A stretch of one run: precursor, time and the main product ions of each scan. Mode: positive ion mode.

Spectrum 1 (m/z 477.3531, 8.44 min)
[109.0653, 7];
[149.0323, 7];
[307.2541, 7];
[337.1040, 10];
[337.8198, 7];
[365.1337, 8];
[376.3360, 7];
[385.7430, 7];
[435.3615, 7];
[477.3542, 100]

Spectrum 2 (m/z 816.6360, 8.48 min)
[109.0694, 6];
[133.0838, 11];
[153.1278, 7];
[177.1134, 6];
[477.3546, 14];
[615.4246, 6];
[745.5646, 7];
[799.6146, 22];
[813.5244, 8];
[816.6388, 100]

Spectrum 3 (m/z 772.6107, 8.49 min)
[133.0827, 7];
[178.1160, 4];
[297.3132, 5];
[385.3642, 4];
[605.4727, 5];
[755.5872, 17];
[756.5779, 9];
[757.5847, 7];
[769.5497, 5];
[772.6123, 100]

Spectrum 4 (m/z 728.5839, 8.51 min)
[221.1351, 6];
[265.1662, 6];
[309.2792, 6];
[337.1001, 7];
[451.2283, 6];
[482.3627, 5];
[711.5609, 16];
[712.5657, 6];
[726.6028, 5];
[728.5868, 100]

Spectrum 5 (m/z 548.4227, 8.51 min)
[115.1126, 16];
[173.1528, 28];
[269.7138, 14];
[295.2256, 16];
[298.7413, 16];
[539.9127, 66];
[540.4105, 38];
[540.9165, 18];
[542.3933, 20];
[548.4252, 100]

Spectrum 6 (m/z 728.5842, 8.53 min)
[133.0857, 13];
[135.1169, 12];
[227.1232, 16];
[453.2447, 16];
[521.3777, 11];
[691.4799, 17];
[711.5643, 28];
[712.5653, 10];
[725.5894, 18];
[728.5862, 100]

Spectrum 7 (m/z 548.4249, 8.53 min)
[117.0912, 22];
[173.1523, 16];
[233.1759, 12];
[327.7648, 14];
[539.9094, 76];
[540.4069, 44];
[540.9139, 33];
[541.4141, 19];
[542.3930, 20];
[548.4236, 100]

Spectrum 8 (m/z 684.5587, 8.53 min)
[177.1080, 9];
[265.1611, 9];
[407.3696, 6];
[603.4300, 7];
[650.4838, 8];
[667.5358, 36];
[668.5358, 11];
[669.5450, 11];
[681.5590, 15];
[684.5587, 100]

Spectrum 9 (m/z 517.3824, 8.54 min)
[143.0907, 8];
[147.1188, 7];
[261.1055, 8];
[275.1615, 9];
[365.1334, 11];
[371.2432, 7];
[377.1928, 8];
[444.3680, 7];
[515.3676, 18];
[517.3837, 100]

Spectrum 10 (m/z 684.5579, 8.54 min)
[177.1094, 8];
[341.3439, 6];
[385.3762, 6];
[401.2318, 6];
[415.2497, 11];
[667.5320, 41];
[668.5342, 14];
[681.5588, 6];
[682.5665, 6];
[684.5600, 100]

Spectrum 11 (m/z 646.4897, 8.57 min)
[213.1158, 16];
[229.1188, 15];
[278.8808, 16];
[309.2763, 18];
[310.2908, 13];
[313.2704, 16];
[337.1039, 35];
[643.4656, 23];
[643.5078, 24];
[646.4932, 100]

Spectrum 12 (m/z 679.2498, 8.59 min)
[283.2620, 14];
[284.2627, 5];
[337.1038, 54];
[338.1132, 18];
[365.1349, 100];
[366.1374, 26];
[367.1363, 5];
[676.6047, 13];
[677.4534, 9];
[677.5117, 5]

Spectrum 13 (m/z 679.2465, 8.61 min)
[283.2602, 12];
[284.2703, 5];
[337.1036, 40];
[338.1060, 8];
[365.1366, 100];
[366.1361, 21];
[367.1414, 6];
[676.6119, 8];
[677.4581, 6];
[677.6057, 6]

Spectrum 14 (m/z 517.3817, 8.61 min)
[95.0525, 10];
[145.0978, 8];
[169.1434, 8];
[177.0906, 12];
[261.1488, 11];
[479.3680, 9];
[479.4145, 17];
[480.4064, 9];
[515.3359, 18];
[517.3860, 100]

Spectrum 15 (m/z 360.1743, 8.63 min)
[105.0325, 31];
[106.0359, 3];
[163.0746, 100];
[164.0786, 14];
[165.0802, 4]

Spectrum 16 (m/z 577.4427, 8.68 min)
[115.1132, 8];
[173.1535, 10];
[231.1979, 11];
[233.1731, 8];
[365.1350, 11];
[568.9298, 51];
[569.4337, 24];
[569.9354, 13];
[575.4377, 8];
[577.4455, 100]

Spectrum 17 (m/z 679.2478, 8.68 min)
[283.2604, 16];
[337.1039, 47];
[338.1072, 15];
[365.1353, 100];
[366.1357, 15];
[367.1418, 7];
[675.4485, 5];
[676.6053, 6];
[677.4592, 10];
[677.6168, 8]

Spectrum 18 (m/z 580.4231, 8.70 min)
[115.1109, 22];
[568.9269, 34];
[569.4326, 17];
[569.9382, 18];
[571.4083, 26];
[571.9139, 17];
[577.4439, 49];
[577.9475, 72];
[578.4518, 42];
[580.4257, 100]

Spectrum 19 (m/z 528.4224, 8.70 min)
[121.1029, 11];
[135.1190, 9];
[177.1188, 9];
[193.1564, 9];
[227.1258, 12];
[493.3834, 100];
[494.3905, 25];
[495.3939, 15];
[511.3930, 11];
[526.5201, 11]

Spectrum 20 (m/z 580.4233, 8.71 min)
[173.1525, 17];
[568.9318, 25];
[569.4330, 45];
[569.9376, 28];
[571.4110, 16];
[571.9093, 14];
[577.4451, 69];
[577.9469, 80];
[578.4489, 36];
[580.4258, 100]

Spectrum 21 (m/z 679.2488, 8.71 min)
[283.2634, 25];
[284.2658, 5];
[337.1031, 46];
[338.1054, 5];
[365.1350, 100];
[366.1380, 23];
[367.1424, 4];
[676.6058, 16];
[677.4576, 5];
[677.6194, 8]

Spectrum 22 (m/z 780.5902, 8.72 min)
[115.1113, 16];
[117.0905, 18];
[173.1504, 30];
[233.1812, 17];
[283.2612, 18];
[365.1326, 59];
[749.5441, 15];
[778.5746, 16];
[778.6802, 18];
[780.5938, 100]

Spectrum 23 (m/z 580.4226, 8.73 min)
[115.1090, 18];
[173.1517, 28];
[568.9313, 19];
[569.4354, 43];
[571.4122, 26];
[571.9186, 16];
[577.4440, 93];
[577.9493, 90];
[578.4470, 47];
[580.4276, 100]

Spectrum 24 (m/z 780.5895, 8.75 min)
[115.1102, 10];
[173.1520, 34];
[175.1317, 9];
[233.1723, 9];
[283.2608, 8];
[337.1068, 12];
[365.1364, 18];
[772.0843, 9];
[778.6596, 8];
[780.5936, 100]

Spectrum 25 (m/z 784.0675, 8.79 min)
[115.1112, 19];
[173.1545, 25];
[231.1939, 18];
[233.1680, 17];
[365.1346, 80];
[780.5916, 94];
[781.0914, 100];
[781.5927, 51];
[782.0944, 49];
[784.0693, 87]

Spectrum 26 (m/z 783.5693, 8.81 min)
[115.1107, 14];
[117.0890, 16];
[173.1528, 22];
[231.1924, 12];
[365.1350, 36];
[366.1380, 19];
[780.5919, 99];
[781.0922, 100];
[781.5944, 48];
[783.5712, 86]

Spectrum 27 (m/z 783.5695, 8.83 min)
[115.1114, 10];
[117.0902, 16];
[173.1521, 18];
[233.1723, 12];
[337.1046, 9];
[365.1345, 36];
[780.5942, 82];
[781.0945, 100];
[781.5944, 66];
[783.5714, 94]

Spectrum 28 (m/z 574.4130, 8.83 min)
[227.2023, 83];
[261.0979, 38];
[310.2867, 32];
[317.1730, 81];
[318.1703, 38];
[319.1782, 35];
[337.1041, 64];
[365.1422, 50];
[397.2175, 32];
[574.4188, 100]

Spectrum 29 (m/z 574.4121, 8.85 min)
[107.0833, 25];
[175.1347, 22];
[227.2015, 31];
[317.1707, 88];
[318.1807, 36];
[490.0170, 24];
[505.1034, 22];
[537.4247, 30];
[572.3992, 41];
[574.4166, 100]

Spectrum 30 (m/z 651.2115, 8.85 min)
[115.1163, 6];
[149.0955, 8];
[153.0566, 6];
[305.2468, 6];
[337.1028, 100];
[338.1064, 23];
[339.1131, 8];
[409.3543, 9];
[647.4893, 6];
[649.4816, 19]

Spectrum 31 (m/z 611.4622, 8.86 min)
[193.0846, 7];
[214.1535, 9];
[265.2543, 7];
[285.2213, 8];
[295.2282, 9];
[301.7242, 7];
[423.3597, 100];
[424.3669, 24];
[425.3736, 11];
[609.4409, 8]

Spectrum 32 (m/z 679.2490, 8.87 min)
[283.2608, 18];
[327.0746, 11];
[337.1044, 40];
[338.1077, 8];
[365.1343, 100];
[366.1359, 26];
[383.1392, 9];
[439.2011, 12];
[663.4505, 23];
[664.4542, 14]

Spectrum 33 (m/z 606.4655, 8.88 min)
[115.1113, 8];
[173.1527, 14];
[231.1934, 8];
[298.7353, 7];
[365.1341, 10];
[597.9542, 30];
[598.4559, 13];
[598.9567, 7];
[600.4349, 13];
[606.4668, 100]

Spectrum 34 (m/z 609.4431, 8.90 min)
[173.1524, 21];
[231.1955, 18];
[597.9537, 30];
[598.4594, 24];
[600.4276, 18];
[600.9357, 16];
[606.4662, 89];
[606.9694, 82];
[607.4732, 45];
[609.4480, 100]

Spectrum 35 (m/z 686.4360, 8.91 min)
[97.0672, 16];
[124.1211, 17];
[214.1550, 17];
[271.1855, 16];
[272.7002, 16];
[309.2054, 20];
[403.2522, 18];
[665.4600, 19];
[666.4453, 27];
[686.4363, 100]

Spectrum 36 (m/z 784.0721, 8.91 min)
[115.1113, 15];
[117.0921, 10];
[173.1543, 24];
[365.1359, 21];
[366.1396, 11];
[780.5917, 90];
[781.0959, 100];
[781.5970, 71];
[782.1041, 26];
[784.0735, 53]

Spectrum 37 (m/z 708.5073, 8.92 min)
[365.1353, 100];
[366.1400, 16];
[367.1419, 5];
[383.1407, 7];
[439.2008, 5];
[440.2037, 6];
[495.2629, 7];
[663.4549, 11];
[664.4532, 10];
[708.5091, 8]

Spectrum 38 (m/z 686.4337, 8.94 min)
[117.0914, 11];
[177.1189, 11];
[274.1995, 14];
[329.0790, 17];
[441.2066, 12];
[665.4528, 14];
[677.5020, 13];
[683.4889, 14];
[684.4783, 12];
[686.4364, 100]

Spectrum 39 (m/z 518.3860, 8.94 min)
[117.0699, 9];
[117.0914, 10];
[195.1341, 11];
[233.1155, 52];
[234.1235, 12];
[365.1487, 11];
[477.3120, 13];
[478.3240, 9];
[516.4759, 9];
[518.3877, 100]

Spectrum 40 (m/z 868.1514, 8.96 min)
[115.0758, 12];
[175.1331, 14];
[231.1934, 20];
[255.2331, 14];
[269.7143, 10];
[414.8351, 11];
[849.6017, 10];
[864.7192, 12];
[866.6235, 15];
[868.1580, 100]

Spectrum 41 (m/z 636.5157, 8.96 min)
[159.1140, 16];
[395.3659, 100];
[396.3713, 21];
[413.3757, 73];
[414.3767, 30];
[583.4666, 18];
[584.4706, 21];
[632.5793, 16];
[634.4534, 15];
[636.5202, 18]

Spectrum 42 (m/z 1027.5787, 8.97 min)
[163.0802, 6];
[165.0572, 4];
[243.0978, 4];
[365.1347, 100];
[366.1371, 38];
[367.1406, 4];
[398.1570, 4];
[685.4398, 12];
[686.4362, 7];
[1024.7906, 5]

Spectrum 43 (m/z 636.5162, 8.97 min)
[283.2639, 31];
[301.2135, 17];
[395.3655, 98];
[396.3712, 23];
[413.3755, 100];
[414.3787, 33];
[583.4670, 27];
[584.4709, 26];
[601.4791, 21];
[633.5864, 29]

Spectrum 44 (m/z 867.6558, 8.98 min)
[115.1109, 24];
[173.1544, 43];
[175.1323, 18];
[221.1416, 12];
[231.1920, 32];
[255.2328, 12];
[365.1378, 19];
[524.3461, 13];
[859.6350, 15];
[867.6536, 100]

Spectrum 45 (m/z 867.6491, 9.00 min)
[115.1081, 14];
[173.1522, 27];
[175.1303, 20];
[231.1930, 12];
[255.2324, 21];
[309.2754, 8];
[505.3806, 8];
[523.3496, 14];
[863.6212, 8];
[867.6566, 100]

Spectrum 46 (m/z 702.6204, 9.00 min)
[117.0903, 8];
[163.0754, 21];
[214.1530, 8];
[307.2565, 7];
[309.2776, 48];
[310.2798, 12];
[365.1357, 100];
[419.2247, 8];
[700.6107, 7];
[702.6190, 27]

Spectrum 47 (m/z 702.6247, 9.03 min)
[105.0311, 10];
[163.0741, 17];
[309.2783, 50];
[310.2804, 22];
[343.1501, 15];
[365.1339, 100];
[699.5046, 19];
[700.5208, 10];
[700.6143, 10];
[702.6210, 47]

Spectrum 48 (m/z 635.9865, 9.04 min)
[115.1099, 37];
[283.2605, 90];
[284.2639, 35];
[395.3740, 50];
[626.9831, 47];
[632.5850, 80];
[633.4026, 32];
[633.4583, 39];
[633.5822, 66];
[635.9896, 100]

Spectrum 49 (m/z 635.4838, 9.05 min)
[117.0903, 27];
[283.2629, 55];
[284.2672, 20];
[626.9734, 35];
[627.4688, 32];
[632.5817, 33];
[633.4164, 23];
[633.5108, 17];
[633.5815, 29];
[635.4863, 100]

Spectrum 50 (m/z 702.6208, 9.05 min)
[105.0342, 9];
[163.0764, 26];
[309.2791, 40];
[310.2768, 19];
[343.1515, 20];
[365.1346, 100];
[503.3870, 11];
[699.4758, 11];
[700.5212, 8];
[702.6239, 36]

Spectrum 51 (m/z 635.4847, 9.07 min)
[115.1114, 19];
[117.0903, 13];
[173.1536, 17];
[283.2607, 23];
[337.1026, 11];
[626.9740, 23];
[627.4795, 12];
[632.5755, 11];
[633.5872, 21];
[635.4877, 100]

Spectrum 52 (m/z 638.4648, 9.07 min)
[117.0909, 14];
[173.1541, 15];
[175.1289, 10];
[231.1941, 13];
[626.9706, 19];
[627.4706, 13];
[635.4888, 72];
[635.9882, 74];
[636.4879, 52];
[638.4681, 100]

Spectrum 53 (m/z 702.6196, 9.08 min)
[105.0352, 8];
[163.0751, 9];
[309.2780, 55];
[310.2797, 19];
[311.2844, 8];
[365.1344, 100];
[365.1796, 9];
[366.1384, 8];
[503.4124, 7];
[702.6204, 44]

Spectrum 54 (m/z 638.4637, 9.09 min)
[115.1096, 10];
[173.1533, 18];
[233.1712, 8];
[626.9709, 16];
[627.4732, 8];
[629.4531, 11];
[635.4899, 100];
[635.9899, 66];
[636.4905, 39];
[638.4650, 79]

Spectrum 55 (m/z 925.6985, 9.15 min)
[115.1107, 7];
[173.1548, 5];
[233.1761, 6];
[309.2769, 7];
[922.0109, 100];
[922.7611, 10];
[923.0123, 45];
[923.7509, 6];
[924.0170, 7];
[925.7001, 15]

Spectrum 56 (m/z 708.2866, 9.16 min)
[361.2386, 2];
[365.1358, 100];
[366.1374, 31];
[367.1381, 3];
[705.4800, 3]

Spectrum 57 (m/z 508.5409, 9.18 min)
[117.0698, 9];
[133.0838, 10];
[207.1003, 13];
[251.1406, 14];
[256.2668, 24];
[269.2473, 12];
[270.9923, 11];
[284.2940, 10];
[505.3872, 10];
[508.5432, 100]

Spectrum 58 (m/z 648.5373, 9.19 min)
[175.1346, 9];
[323.2934, 10];
[337.1032, 100];
[338.1035, 19];
[361.2314, 8];
[631.5285, 9];
[645.4622, 9];
[645.9558, 8];
[646.4867, 8];
[648.5368, 11]

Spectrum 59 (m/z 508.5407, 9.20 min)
[175.1453, 5];
[193.1234, 5];
[256.2628, 6];
[269.2421, 6];
[283.1802, 5];
[284.2931, 9];
[337.1015, 16];
[365.1343, 11];
[505.3829, 6];
[508.5440, 100]

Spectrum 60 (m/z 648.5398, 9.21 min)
[175.1347, 9];
[233.1739, 11];
[283.2629, 10];
[323.2935, 12];
[337.1035, 100];
[338.1066, 25];
[351.2594, 9];
[631.5164, 14];
[646.4639, 12];
[648.5439, 11]

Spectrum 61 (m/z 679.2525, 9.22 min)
[269.7229, 4];
[283.2613, 23];
[284.2673, 4];
[337.1039, 48];
[338.1084, 9];
[365.1350, 100];
[366.1387, 22];
[367.1445, 7];
[676.6098, 11];
[677.6090, 8]

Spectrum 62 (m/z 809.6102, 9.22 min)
[115.1114, 16];
[117.0908, 13];
[173.1521, 13];
[283.2624, 58];
[365.1344, 19];
[366.1392, 12];
[807.1219, 14];
[807.5576, 13];
[807.6876, 13];
[809.6163, 100]

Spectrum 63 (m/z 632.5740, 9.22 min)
[133.0816, 18];
[283.2629, 100];
[284.2633, 41];
[313.2670, 13];
[337.1060, 12];
[359.3163, 11];
[433.3540, 15];
[615.5536, 16];
[630.4759, 13];
[632.5755, 48]

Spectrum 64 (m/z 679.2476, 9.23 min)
[283.2614, 19];
[284.2668, 3];
[337.1038, 54];
[338.1078, 9];
[339.1137, 5];
[365.1351, 100];
[366.1391, 24];
[676.6040, 9];
[677.4898, 2];
[677.6073, 5]

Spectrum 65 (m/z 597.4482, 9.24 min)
[145.1012, 8];
[149.0917, 8];
[169.1615, 8];
[187.1500, 8];
[275.1615, 11];
[279.1963, 17];
[295.1849, 9];
[321.2022, 8];
[411.3597, 100];
[412.3631, 32]

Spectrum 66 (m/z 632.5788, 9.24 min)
[173.1539, 7];
[283.2601, 100];
[284.2646, 40];
[285.2597, 9];
[299.2878, 7];
[365.1295, 9];
[433.3449, 16];
[629.4284, 9];
[629.4820, 8];
[632.5775, 47]

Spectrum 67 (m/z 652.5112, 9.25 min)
[105.0664, 5];
[231.1919, 5];
[267.1588, 12];
[297.1647, 7];
[337.1034, 100];
[338.1073, 17];
[361.2356, 12];
[379.2475, 17];
[411.3626, 7];
[652.5114, 8]

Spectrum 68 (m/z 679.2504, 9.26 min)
[243.1771, 3];
[283.2632, 16];
[284.2646, 6];
[337.1033, 44];
[338.1073, 9];
[365.1351, 100];
[366.1384, 27];
[367.1394, 5];
[676.6093, 10];
[677.6057, 4]

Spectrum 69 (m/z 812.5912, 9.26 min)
[115.1111, 11];
[173.1521, 18];
[175.1330, 13];
[283.2599, 28];
[365.1337, 21];
[809.6106, 100];
[809.6723, 16];
[810.1161, 98];
[810.6154, 74];
[812.5898, 69]

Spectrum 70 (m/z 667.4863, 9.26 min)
[115.1114, 16];
[173.1517, 31];
[309.2824, 11];
[656.4909, 26];
[663.5557, 13];
[664.5099, 96];
[665.0084, 86];
[665.5104, 33];
[665.5623, 18];
[667.4884, 100]

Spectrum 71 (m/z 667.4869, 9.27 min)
[115.1135, 14];
[117.0898, 10];
[173.1535, 22];
[233.1710, 10];
[655.9962, 10];
[656.5035, 21];
[664.5122, 100];
[665.0111, 81];
[665.5114, 43];
[667.4876, 67]

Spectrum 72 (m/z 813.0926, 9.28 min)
[117.0903, 24];
[173.1516, 18];
[365.1317, 13];
[804.0764, 15];
[809.6109, 79];
[809.6804, 18];
[810.1165, 100];
[810.6207, 81];
[811.1240, 29];
[813.0981, 51]

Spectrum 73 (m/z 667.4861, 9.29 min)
[115.1108, 11];
[173.1520, 19];
[233.1741, 7];
[655.9956, 16];
[656.4983, 13];
[656.9944, 9];
[664.5099, 100];
[665.0107, 96];
[665.5140, 42];
[667.4893, 93]

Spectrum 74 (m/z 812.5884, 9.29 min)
[115.1096, 12];
[117.0918, 7];
[173.1517, 12];
[175.1311, 7];
[233.1731, 8];
[283.2617, 8];
[809.6136, 76];
[810.1174, 100];
[810.6199, 48];
[812.5952, 59]

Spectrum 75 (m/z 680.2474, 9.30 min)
[283.2621, 11];
[284.2639, 5];
[337.1037, 54];
[338.1049, 11];
[365.1357, 100];
[366.1375, 23];
[379.2476, 3];
[676.6078, 5];
[677.6085, 4];
[677.9466, 3]

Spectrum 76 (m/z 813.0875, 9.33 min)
[173.1543, 33];
[231.1957, 9];
[284.2680, 11];
[365.1352, 12];
[429.2827, 8];
[809.6157, 86];
[810.1172, 95];
[810.6166, 100];
[811.1134, 26];
[813.0961, 58]

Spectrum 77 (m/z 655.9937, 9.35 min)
[117.0886, 24];
[173.1536, 34];
[272.1979, 35];
[289.2344, 26];
[301.2154, 25];
[309.2781, 100];
[356.7784, 24];
[401.2276, 41];
[653.5111, 33];
[655.9921, 35]

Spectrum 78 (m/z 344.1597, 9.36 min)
[105.0327, 38];
[105.9342, 5];
[121.1028, 6];
[163.0743, 100];
[164.0787, 26];
[167.1093, 6];
[291.1950, 5];
[309.2067, 9];
[325.1943, 5];
[327.2043, 9]

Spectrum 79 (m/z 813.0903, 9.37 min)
[115.1123, 10];
[117.0902, 14];
[173.1537, 21];
[283.2601, 11];
[289.2348, 7];
[809.6125, 83];
[810.1157, 100];
[810.6163, 69];
[811.1124, 28];
[813.0941, 42]

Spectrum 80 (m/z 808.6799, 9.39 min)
[115.1121, 48];
[117.0896, 19];
[173.1527, 73];
[231.1949, 19];
[233.1741, 30];
[283.2615, 100];
[284.2655, 25];
[365.1343, 27];
[806.6638, 16];
[808.6876, 68]

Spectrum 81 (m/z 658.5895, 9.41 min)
[109.1036, 11];
[173.1525, 14];
[174.1468, 10];
[307.2632, 15];
[309.2777, 100];
[310.2816, 30];
[311.2894, 11];
[459.3730, 15];
[656.0126, 13];
[658.5983, 47]

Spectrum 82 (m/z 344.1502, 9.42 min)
[105.0328, 69];
[106.0375, 6];
[130.0487, 6];
[163.0744, 100];
[164.0796, 26];
[175.1452, 6];
[241.2339, 6];
[287.1787, 6];
[307.1740, 6];
[309.2333, 6]

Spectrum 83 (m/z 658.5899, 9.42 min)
[173.1540, 11];
[308.2621, 12];
[309.2770, 100];
[310.2791, 16];
[405.3193, 13];
[459.3661, 13];
[641.5659, 25];
[655.4951, 12];
[656.4877, 21];
[658.5954, 55]

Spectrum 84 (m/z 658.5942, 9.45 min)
[93.0704, 11];
[255.2264, 25];
[308.2597, 12];
[309.2783, 100];
[310.2822, 33];
[401.2315, 28];
[460.3624, 12];
[641.5737, 16];
[656.4934, 17];
[658.5969, 67]

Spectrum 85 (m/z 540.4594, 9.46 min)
[99.0438, 11];
[113.0575, 8];
[142.0842, 8];
[193.1218, 25];
[211.1327, 100];
[212.1354, 18];
[337.1118, 8];
[522.4939, 17];
[523.4363, 8];
[523.4958, 8]

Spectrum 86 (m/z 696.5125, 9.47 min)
[115.1112, 15];
[173.1531, 33];
[309.2810, 44];
[381.1063, 19];
[685.5178, 16];
[693.0065, 15];
[693.5281, 71];
[694.0338, 75];
[694.5339, 47];
[696.5181, 100]

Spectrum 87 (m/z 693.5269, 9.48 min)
[115.1111, 8];
[173.1542, 14];
[269.7254, 5];
[309.2769, 11];
[685.5251, 6];
[686.0226, 5];
[690.4987, 5];
[690.5360, 6];
[691.0403, 6];
[693.5293, 100]

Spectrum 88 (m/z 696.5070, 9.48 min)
[173.1514, 11];
[231.1982, 9];
[269.7188, 8];
[381.1096, 7];
[685.0164, 10];
[686.0191, 8];
[693.5287, 89];
[694.0336, 100];
[694.5291, 41];
[696.5120, 65]

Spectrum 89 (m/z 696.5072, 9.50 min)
[115.1118, 11];
[117.0902, 9];
[173.1519, 9];
[309.2804, 5];
[685.0238, 5];
[685.5189, 11];
[693.5311, 100];
[694.0321, 59];
[694.5308, 42];
[696.5109, 81]

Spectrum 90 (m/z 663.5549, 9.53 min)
[309.2773, 15];
[310.2775, 13];
[404.2420, 9];
[487.3188, 13];
[660.4802, 9];
[660.6059, 12];
[661.0081, 9];
[661.4642, 18];
[661.6116, 10];
[663.5508, 100]

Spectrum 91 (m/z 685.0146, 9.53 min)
[173.1521, 100];
[232.1980, 31];
[233.1704, 39];
[365.1350, 57];
[366.1392, 47];
[367.1372, 28];
[681.5627, 33];
[682.8362, 31];
[683.1602, 29];
[685.0164, 78]

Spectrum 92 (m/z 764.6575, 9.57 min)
[175.1358, 17];
[233.1772, 9];
[283.2622, 79];
[284.2646, 13];
[291.2133, 7];
[307.2641, 9];
[323.2938, 8];
[487.3204, 10];
[762.6593, 10];
[764.6577, 100]

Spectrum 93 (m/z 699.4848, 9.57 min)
[115.1115, 3];
[163.0745, 4];
[173.1542, 4];
[309.2780, 18];
[310.2815, 4];
[696.0070, 55];
[696.5095, 100];
[697.0103, 45];
[697.5126, 10];
[699.4905, 24]

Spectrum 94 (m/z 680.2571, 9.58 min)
[173.1552, 3];
[175.1331, 2];
[284.2644, 3];
[337.1046, 42];
[338.1106, 6];
[339.1079, 4];
[365.1350, 100];
[366.1382, 24];
[367.1408, 4];
[678.4973, 4]

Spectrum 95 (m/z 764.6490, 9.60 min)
[214.1525, 16];
[283.2617, 96];
[284.2647, 32];
[311.2870, 12];
[323.2927, 17];
[747.6111, 10];
[762.0845, 15];
[762.5760, 11];
[762.6705, 12];
[764.6581, 100]

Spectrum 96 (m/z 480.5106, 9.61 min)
[136.0056, 7];
[141.1122, 25];
[175.0058, 7];
[177.1091, 7];
[239.1510, 7];
[256.2613, 9];
[295.2805, 8];
[309.9888, 7];
[463.3973, 10];
[480.5098, 100]

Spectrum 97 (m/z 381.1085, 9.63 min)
[107.9661, 23];
[117.0913, 16];
[135.0022, 16];
[165.0929, 17];
[267.1511, 31];
[363.3112, 22];
[379.1498, 33];
[379.1978, 20];
[379.2432, 19];
[381.1132, 100]

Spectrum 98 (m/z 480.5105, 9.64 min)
[96.0826, 5];
[141.1146, 14];
[172.1743, 6];
[227.1010, 5];
[256.2603, 6];
[283.1869, 5];
[337.1062, 18];
[436.3790, 5];
[466.4004, 5];
[480.5113, 100]

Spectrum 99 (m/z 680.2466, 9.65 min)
[337.1043, 39];
[338.1081, 11];
[365.1358, 100];
[366.1378, 22];
[367.1462, 4]

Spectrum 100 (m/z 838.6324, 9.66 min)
[115.1123, 40];
[117.0919, 34];
[173.1564, 51];
[185.1295, 19];
[227.1977, 22];
[309.2758, 83];
[834.7023, 25];
[835.7020, 33];
[836.6429, 21];
[838.6296, 100]

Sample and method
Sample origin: Homo sapiens
Mass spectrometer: maXis
Material: skin swab
Data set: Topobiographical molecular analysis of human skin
